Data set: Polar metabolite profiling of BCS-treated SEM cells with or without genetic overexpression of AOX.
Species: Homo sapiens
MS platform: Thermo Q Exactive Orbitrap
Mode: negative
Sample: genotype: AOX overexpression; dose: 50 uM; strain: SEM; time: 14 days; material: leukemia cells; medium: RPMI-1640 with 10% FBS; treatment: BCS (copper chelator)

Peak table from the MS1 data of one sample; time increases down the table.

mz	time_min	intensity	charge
780.952	6.12	4.3e5	-
373.022	6.12	3.4e5	-
390.049	6.12	2.8e5	-
144.030	6.12	2.6e5	-
275.001	6.12	2.1e5	-
131.023	6.12	1.9e5	-
281.248	6.12	1.7e5	-
153.990	6.12	1.5e5	-
156.996	6.12	1.4e5	-
290.012	6.12	1.2e5	-
509.033	6.12	1.1e5	-
135.986	6.12	1.1e5	-
287.005	6.12	9.7e4	-
231.012	6.12	8.0e4	-
363.177	6.12	7.0e4	-
574.036	6.12	7.0e4	-
87.009	6.14	1.1e6	-
217.020	6.14	9.9e5	-
71.014	6.14	6.7e5	-
401.057	6.14	3.7e5	-
127.004	6.14	2.9e5	-
744.987	6.14	1.1e5	-
213.186	6.14	1.1e5	-
356.999	6.14	1.1e5	-
226.012	6.14	1.1e5	-
294.179	6.14	1.0e5	-
131.035	6.14	1.0e5	-
84.009	6.14	9.9e4	-
136.101	6.14	8.6e4	-
116.035	6.14	7.9e4	-
112.004	6.14	7.7e4	-
275.135	6.14	7.1e4	-
261.010	6.16	1.9e5	-
558.025	6.16	6.7e4	-
289.037	6.17	1.3e6	1
165.040	6.17	1.2e6	-
556.024	6.17	1.0e6	-
408.046	6.17	7.4e5	-
427.054	6.17	3.7e5	-
126.986	6.17	3.6e5	-
288.040	6.17	3.2e5	-
124.988	6.17	3.1e5	-
278.012	6.17	2.0e5	-
363.039	6.17	1.7e5	-
175.013	6.17	1.5e5	-
307.047	6.17	1.4e5	-
564.021	6.17	1.3e5	-
425.003	6.17	1.2e5	-
277.144	6.17	1.2e5	-
139.998	6.17	1.1e5	-
216.030	6.17	9.5e4	-
426.056	6.17	9.1e4	-
185.986	6.17	7.6e4	-
80.891	6.17	7.4e4	-
595.980	6.17	7.1e4	-
337.041	6.17	7.0e4	-
173.082	6.17	6.8e4	-
417.949	6.17	5.9e4	-
199.170	6.19	4.0e5	-
394.986	6.19	2.5e5	-
214.009	6.19	1.2e5	-
207.051	6.19	1.2e5	-
200.010	6.19	7.7e4	-
402.060	6.19	6.8e4	-
274.891	6.19	6.1e4	-
171.139	6.22	3.7e5	-
316.040	6.22	3.4e5	-
394.943	6.22	3.3e5	-
573.031	6.22	1.5e5	-
146.025	6.22	1.0e5	-
185.082	6.22	1.0e5	-
230.019	6.22	9.0e4	-
241.020	6.22	7.7e4	-
116.080	6.22	6.9e4	-
385.978	6.22	6.8e4	-
153.947	6.22	6.5e4	-
125.006	6.22	6.2e4	-
436.047	6.22	5.8e4	-
304.977	6.22	5.6e4	-
154.996	6.24	1.6e5	-
166.014	6.24	1.5e5	-
802.932	6.24	1.3e5	-
201.981	6.24	1.1e5	-
813.924	6.24	1.0e5	-
118.030	6.24	7.6e4	-
371.066	6.24	5.8e4	-
311.995	6.24	5.8e4	-
557.022	6.26	3.2e5	-
458.902	6.26	2.4e5	-
187.022	6.27	3.4e5	-
101.061	6.27	2.6e5	-
247.011	6.27	2.0e5	-
382.983	6.27	9.4e4	-
367.990	6.27	8.4e4	-
80.891	6.27	8.0e4	-
245.022	6.27	7.2e4	-
317.043	6.27	6.9e4	-
232.007	6.27	6.7e4	-
796.924	6.27	6.2e4	-
400.948	6.29	8.0e4	-
